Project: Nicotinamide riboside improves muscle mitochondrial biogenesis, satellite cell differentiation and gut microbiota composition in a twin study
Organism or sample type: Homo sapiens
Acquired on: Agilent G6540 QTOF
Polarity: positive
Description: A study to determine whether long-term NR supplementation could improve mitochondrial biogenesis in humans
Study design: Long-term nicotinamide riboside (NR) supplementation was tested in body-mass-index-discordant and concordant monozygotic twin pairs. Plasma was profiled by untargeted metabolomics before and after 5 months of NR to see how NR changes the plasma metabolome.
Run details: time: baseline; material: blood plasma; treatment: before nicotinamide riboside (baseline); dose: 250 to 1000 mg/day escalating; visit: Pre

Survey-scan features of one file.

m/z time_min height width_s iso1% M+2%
214.181 7.93 4.4e2 7 - -
202.998 7.93 4.1e2 5 - -
382.882 7.94 2.1e3 2 - -
780.635 7.94 1.9e3 9 76 22
234.947 7.94 1.6e3 7 - -
384.347 7.94 9.9e2 9 - -
366.908 7.94 9.3e2 2 - -
139.123 7.94 8.2e2 12 - -
484.802 7.94 7.4e2 3 - -
336.321 7.94 6.7e2 15 - -
212.144 7.94 6.3e2 32 - -
243.288 7.94 4.9e2 27 - -
146.083 7.94 4.8e2 3 - -
427.858 7.94 4.6e2 3 - -
393.290 7.94 4.3e2 12 - -
754.618 7.95 9.2e2 4 - -
292.942 7.95 7.6e2 2 - -
195.185 7.95 5.7e2 31 - -
675.676 7.95 4.9e2 6 - -
218.975 7.97 1.1e3 6 - -
149.023 7.97 1.0e3 16 - -
122.055 7.97 7.7e2 4 - -
227.178 7.97 5.1e2 5 - -
334.871 7.98 5.6e2 10 - -
308.292 7.98 5.6e2 17 - -
203.065 7.98 5.6e2 18 - -
428.337 7.99 6.9e2 8 - -
123.087 7.99 6.5e2 4 - -
237.234 7.99 6.0e2 5 - -
380.339 7.99 5.8e2 20 - -
468.389 8.00 8.9e2 32 - -
708.508 8.00 6.9e2 10 - -
287.889 8.00 4.9e2 9 - -
513.420 8.00 4.5e2 8 - -
132.102 8.01 1.1e3 9 - -
90.935 8.01 8.9e2 15 - -
313.364 8.01 6.4e2 4 - -
314.344 8.01 5.0e2 5 - -
125.071 8.04 7.9e2 4 - -
547.494 8.04 6.9e2 6 - -
437.345 8.05 1.0e3 6 - -
439.381 8.05 5.0e2 14 - -
157.134 8.05 4.6e2 7 - -
92.933 8.05 4.2e2 8 - -
172.955 8.06 8.9e2 7 - -
178.122 8.06 8.4e2 4 - -
244.191 8.06 6.6e2 20 - -
223.988 8.06 4.7e2 4 - -
527.435 8.06 4.5e2 25 - -
419.315 8.07 4.7e2 4 - -
276.196 8.08 9.1e2 16 - -
571.459 8.09 5.5e2 16 - -
298.877 8.09 4.0e2 6 - -
556.442 8.10 9.6e2 9 - -
496.421 8.11 9.4e2 19 - -
483.405 8.11 5.7e2 11 - -
84.959 8.12 1.8e3 8 - -
145.076 8.12 6.6e2 2 - -
199.130 8.12 5.2e2 9 - -
386.865 8.12 4.3e2 5 - -
157.170 8.12 4.2e2 21 - -
256.264 8.12 4.1e2 12 - -
344.875 8.13 1.6e3 4 - -
385.902 8.13 1.2e3 4 - -
161.185 8.13 1.2e3 4 - -
360.848 8.13 8.4e2 4 - -
136.112 8.13 7.7e2 10 - -
401.875 8.13 7.3e2 4 - -
594.769 8.13 4.3e2 4 - -
448.834 8.14 1.9e3 3 - -
318.876 8.14 1.4e3 6 - -
359.903 8.14 9.7e2 7 - -
474.835 8.14 8.2e2 4 - -
578.795 8.14 7.1e2 2 - -
464.805 8.15 9.2e2 6 - -
322.288 8.15 5.7e2 10 - -
422.833 8.15 5.5e2 3 - -
282.905 8.16 7.7e2 15 - -
310.313 8.16 6.9e2 4 - -
380.333 8.16 6.0e2 7 - -
168.124 8.16 5.2e2 4 - -
427.891 8.16 4.5e2 8 - -
540.445 8.17 5.7e2 12 - -
334.848 8.17 4.4e2 16 - -
377.324 8.18 5.4e2 7 - -
227.156 8.18 5.3e2 4 - -
395.355 8.18 4.8e2 4 - -
230.890 8.19 7.7e2 10 - -
244.191 8.19 5.9e2 26 - -
359.901 8.20 9.9e2 7 - -
336.321 8.20 5.3e2 6 - -
92.933 8.20 5.1e2 13 - -
284.330 8.20 4.3e2 38 - -
243.285 8.21 4.7e2 4 - -
62.929 8.21 4.2e2 18 - -
245.916 8.22 5.0e2 13 - -
302.913 8.22 4.3e2 8 - -
787.609 8.22 4.1e2 4 - -
413.267 8.24 6.1e2 15 - -
79.990 8.24 4.1e2 6 - -
385.351 8.26 4.9e2 8 - -
658.510 8.27 4.8e2 8 - -
380.337 8.28 7.7e2 15 - -
168.125 8.28 6.7e2 12 - -
172.955 8.29 5.3e2 12 - -
256.264 8.29 4.7e2 16 - -
193.974 8.30 6.0e2 16 - -
298.878 8.30 5.3e2 12 - -
614.488 8.32 5.4e2 4 - -
227.171 8.32 4.7e2 9 - -
662.496 8.32 4.6e2 6 - -
237.234 8.34 6.2e2 4 - -
322.286 8.34 5.1e2 13 - -
312.325 8.34 4.1e2 16 - -
208.133 8.35 7.8e2 29 - -
74.096 8.35 5.2e2 5 - -
282.907 8.36 5.9e2 8 - -
222.113 8.37 1.0e3 5 - -
227.175 8.37 8.0e2 18 - -
152.947 8.37 6.2e2 10 - -
225.130 8.37 6.1e2 7 - -
142.097 8.38 5.8e2 13 - -
587.911 8.38 5.4e2 3 - -
794.652 8.38 4.8e2 10 - -
756.954 8.39 1.1e3 2 - -
462.933 8.39 1.0e3 4 - -
424.985 8.39 8.0e2 3 - -
786.601 8.39 7.3e2 10 59 -
193.141 8.39 7.1e2 8 - -
394.164 8.39 7.0e2 13 - -
203.063 8.39 5.9e2 13 - -
628.501 8.39 4.5e2 9 - -
519.932 8.40 1.2e3 4 - -
336.321 8.40 6.4e2 13 - -
782.645 8.40 5.3e2 4 - -
157.133 8.40 4.7e2 4 - -
266.222 8.40 4.2e2 6 - -
226.158 8.41 6.4e2 20 - -
538.539 8.41 4.2e2 23 - -
237.232 8.42 6.1e2 4 - -
658.509 8.42 4.1e2 2 - -
364.338 8.43 5.9e2 18 - -
229.198 8.44 5.4e2 19 - -
212.143 8.44 5.2e2 18 - -
284.331 8.44 4.5e2 33 - -
212.147 8.45 5.5e2 9 - -
571.462 8.45 4.6e2 10 - -
614.483 8.46 7.0e2 16 - -
178.122 8.47 4.9e2 15 - -
394.352 8.48 1.1e3 73 - -
237.233 8.48 5.5e2 10 - -
527.435 8.48 4.8e2 21 - -
662.499 8.50 4.3e2 7 - -
147.984 8.52 7.1e2 6 - -
145.076 8.52 5.8e2 11 - -
298.877 8.52 4.5e2 8 - -
437.344 8.53 5.8e2 6 - -
754.620 8.54 4.7e2 23 - -
193.973 8.57 4.5e2 16 - -
225.134 8.58 5.1e2 8 - -
272.233 8.58 4.4e2 7 - -
547.490 8.59 5.6e2 16 - -
165.112 8.60 5.2e2 16 - -
123.055 8.60 4.6e2 15 - -
279.160 8.61 9.0e2 3 - -
195.148 8.61 4.8e2 4 - -
214.254 8.61 4.8e2 9 - -
261.887 8.62 4.5e2 21 - -
122.055 8.63 5.7e2 18 - -
384.403 8.64 6.2e2 24 - -
239.965 8.64 4.6e2 7 - -
364.340 8.65 5.1e2 17 - -
385.900 8.66 4.1e2 10 - -
225.131 8.67 5.9e2 9 - -
483.405 8.68 4.4e2 17 - -
298.877 8.70 5.6e2 3 - -
62.929 8.70 4.6e2 18 - -
172.957 8.72 7.3e2 6 - -
141.103 8.72 5.0e2 3 - -
166.121 8.72 5.0e2 23 - -
340.351 8.72 4.7e2 8 - -
123.084 8.73 9.3e2 18 - -
239.148 8.74 7.9e2 15 - -
103.050 8.75 6.3e2 16 - -
251.185 8.75 6.1e2 7 - -
325.201 8.75 4.9e2 16 - -
199.143 8.75 4.8e2 5 - -
309.225 8.75 4.3e2 6 - -
334.851 8.76 4.5e2 5 - -
151.035 8.77 1.1e3 12 - -
318.877 8.77 7.1e2 10 - -
243.288 8.77 5.9e2 10 - -
143.118 8.77 5.6e2 50 - -
230.890 8.78 9.2e2 6 - -
439.381 8.78 4.4e2 9 - -
483.410 8.78 4.1e2 12 - -
279.160 8.79 6.6e2 21 - -
344.877 8.80 4.2e2 5 - -
227.172 8.81 6.7e2 4 - -
165.113 8.81 5.9e2 13 - -
114.055 8.81 4.2e2 9 - -
350.326 8.82 8.8e2 7 - -
318.876 8.82 7.6e2 33 - -
157.170 8.82 5.3e2 5 - -
584.474 8.82 5.0e2 11 - -
540.445 8.83 6.6e2 33 - -
393.290 8.83 4.1e2 4 - -
199.129 8.84 7.7e2 9 - -
384.403 8.84 5.5e2 13 - -
218.982 8.84 4.1e2 7 - -
212.146 8.85 5.7e2 3 - -
193.974 8.85 5.1e2 19 - -
237.230 8.85 4.5e2 4 - -
208.134 8.86 7.3e2 14 - -
195.186 8.88 6.7e2 16 - -
178.123 8.88 4.2e2 6 - -
401.874 8.89 5.5e2 35 - -
300.201 8.89 4.7e2 13 - -
110.008 8.89 4.1e2 13 - -
323.931 8.90 7.5e2 12 - -
386.864 8.90 5.2e2 10 - -
245.916 8.90 4.4e2 2 - -
308.293 8.91 6.0e2 12 - -
359.901 8.91 5.7e2 14 - -
334.847 8.91 5.2e2 9 - -
374.364 8.91 4.4e2 6 - -
239.151 8.91 4.3e2 5 - -
214.918 8.92 1.6e3 49 - -
413.266 8.92 6.8e2 12 - -
227.176 8.94 6.5e2 9 - -
143.118 8.94 4.3e2 29 - -
360.847 8.94 4.0e2 7 - -
316.322 8.95 5.4e2 9 - -
385.899 8.95 4.3e2 14 - -
408.367 8.96 7.3e2 11 - -
664.451 8.96 5.4e2 2 - -
375.874 8.96 5.3e2 38 - -
243.289 8.96 4.8e2 7 - -
566.567 8.96 4.0e2 4 - -
166.123 8.97 5.3e2 6 - -
145.076 8.97 4.3e2 18 - -
325.199 8.98 4.9e2 8 - -
428.333 8.98 4.3e2 6 - -
244.190 8.99 4.7e2 8 - -
708.506 8.99 4.4e2 16 - -
300.200 8.99 4.0e2 6 - -
239.148 9.00 4.5e2 4 - -
339.904 9.00 4.1e2 2 - -
230.892 9.01 7.0e2 9 - -
271.917 9.02 2.0e3 58 - -
468.388 9.02 7.5e2 7 - -
226.159 9.02 5.5e2 44 - -
137.071 9.02 4.7e2 9 - -
374.361 9.03 5.0e2 5 - -
754.615 9.03 4.8e2 5 - -
298.878 9.05 5.5e2 17 - -
149.023 9.07 8.3e2 12 - -
664.458 9.07 6.4e2 8 - -
614.487 9.07 6.0e2 12 - -
276.198 9.07 5.4e2 10 - -
209.139 9.07 4.6e2 7 - -
251.185 9.08 8.5e2 29 - -
385.902 9.08 5.0e2 12 - -
336.323 9.09 6.8e2 13 - -
547.492 9.09 6.4e2 13 - -
360.846 9.09 5.0e2 11 - -
147.983 9.10 5.3e2 2 - -
244.194 9.11 5.2e2 4 - -
782.640 9.12 4.5e2 10 - -
334.848 9.12 4.4e2 4 - -
97.969 9.12 4.3e2 6 - -
282.905 9.13 7.2e2 16 - -
229.200 9.14 7.1e2 2 - -
384.402 9.14 6.4e2 5 - -
322.286 9.14 5.6e2 37 - -
212.146 9.14 4.4e2 6 - -
408.371 9.15 6.2e2 4 - -
195.146 9.15 4.4e2 6 - -
181.135 9.15 4.1e2 7 - -
540.444 9.16 7.8e2 4 - -
199.130 9.17 6.4e2 6 - -
438.376 9.18 8.6e2 6 - -
225.131 9.18 6.5e2 20 - -
364.342 9.18 4.4e2 10 - -
196.148 9.18 4.3e2 4 - -
235.000 9.19 1.1e3 43 - -
212.141 9.19 4.5e2 6 - -
408.364 9.20 6.1e2 5 - -
380.336 9.20 5.5e2 15 - -
340.349 9.20 4.7e2 14 - -
193.974 9.22 6.7e2 9 - -
212.147 9.22 5.9e2 4 - -
178.124 9.22 5.1e2 7 - -
336.324 9.23 5.4e2 9 - -
369.382 9.23 4.6e2 15 - -
181.169 9.23 4.1e2 5 - -
137.071 9.24 4.1e2 6 - -
358.368 9.26 9.6e2 14 - -
364.957 9.26 4.8e2 9 - -
334.848 9.26 4.7e2 19 - -
364.338 9.26 4.3e2 13 - -
261.891 9.26 4.2e2 5 - -
147.983 9.27 6.7e2 4 - -
168.016 9.27 6.4e2 16 - -
313.365 9.27 5.7e2 35 - -
243.287 9.27 5.2e2 23 - -
195.185 9.27 5.1e2 10 - -
103.050 9.28 6.0e2 16 - -
256.173 9.28 4.5e2 7 - -
112.039 9.28 4.1e2 10 - -
199.130 9.29 8.6e2 4 - -
316.318 9.29 4.2e2 5 - -
538.536 9.30 5.2e2 21 - -
256.264 9.30 4.5e2 10 - -
787.605 9.31 4.4e2 9 - -
109.076 9.32 9.9e2 7 - -
122.054 9.32 5.0e2 13 - -
276.196 9.33 9.1e2 10 - -
512.415 9.35 1.1e3 3 - -
123.085 9.35 6.3e2 7 - -
145.076 9.35 5.5e2 27 - -
340.352 9.35 4.7e2 11 - -
401.874 9.35 4.0e2 14 - -
124.086 9.36 1.3e3 23 - -
284.328 9.37 4.6e2 10 - -
139.122 9.39 9.8e2 5 - -
157.133 9.39 5.0e2 22 - -
239.149 9.40 5.1e2 18 - -
212.142 9.41 4.1e2 10 - -
313.367 9.42 6.2e2 29 - -
132.101 9.43 1.1e3 2 - -
496.421 9.43 5.5e2 14 - -
225.133 9.45 5.7e2 6 - -
364.339 9.45 5.0e2 9 - -
226.180 9.45 5.0e2 4 - -
157.170 9.47 5.4e2 12 - -
781.637 9.49 7.9e2 26 - -
208.134 9.49 7.3e2 13 - -
122.055 9.49 7.2e2 5 - -
408.370 9.49 4.5e2 2 - -
203.064 9.51 4.9e2 12 - -
323.934 9.52 4.4e2 14 - -
226.158 9.54 5.6e2 18 - -
156.114 9.54 4.2e2 9 - -
166.122 9.55 4.5e2 12 - -
318.878 9.56 7.3e2 9 - -
225.129 9.56 6.2e2 5 - -
229.198 9.56 5.0e2 19 - -
125.070 9.56 4.5e2 10 - -
422.328 9.56 4.3e2 10 - -
199.131 9.57 8.3e2 6 - -
225.133 9.57 4.9e2 6 - -
408.370 9.58 4.5e2 7 - -
556.441 9.59 7.2e2 6 - -
142.097 9.59 6.9e2 10 - -
97.968 9.59 4.5e2 9 - -
300.202 9.60 6.8e2 3 - -
309.227 9.60 4.4e2 13 - -
136.111 9.62 1.1e3 6 - -
123.084 9.62 6.6e2 9 - -
148.111 9.62 4.7e2 4 - -
369.382 9.63 5.9e2 6 - -
384.405 9.63 5.7e2 5 - -
419.314 9.64 5.3e2 11 - -
212.148 9.65 4.1e2 7 - -
375.877 9.66 4.3e2 7 - -
279.160 9.68 6.7e2 5 - -
178.124 9.68 4.2e2 6 - -
708.509 9.69 5.3e2 8 - -
394.351 9.72 8.9e2 15 - -
339.902 9.72 5.3e2 8 - -
212.143 9.73 5.0e2 20 - -
287.889 9.74 4.6e2 16 - -
243.287 9.75 4.1e2 19 - -
141.102 9.76 4.3e2 4 - -
62.929 9.77 4.6e2 28 - -
380.336 9.78 4.4e2 23 - -
239.149 9.79 4.9e2 10 - -
512.416 9.80 7.6e2 8 - -
199.130 9.80 6.7e2 4 - -
565.566 9.80 5.2e2 34 - -
496.422 9.80 4.6e2 11 - -
157.170 9.80 4.4e2 10 - -
237.168 9.84 8.9e2 6 - -
237.231 9.84 6.9e2 9 - -
384.402 9.84 6.6e2 23 - -
325.200 9.84 4.1e2 6 - -
103.050 9.84 4.1e2 16 - -
413.266 9.85 6.2e2 6 - -
152.946 9.85 4.5e2 6 - -
203.060 9.86 4.9e2 6 - -
364.342 9.87 6.2e2 14 - -
273.254 9.87 4.8e2 6 - -
97.969 9.87 4.4e2 7 - -
208.134 9.89 8.0e2 9 - -
369.382 9.89 4.6e2 12 - -
209.136 9.89 4.4e2 5 - -
394.164 9.90 9.7e2 10 - -
145.076 9.90 6.1e2 15 - -
114.091 9.90 4.4e2 3 - -
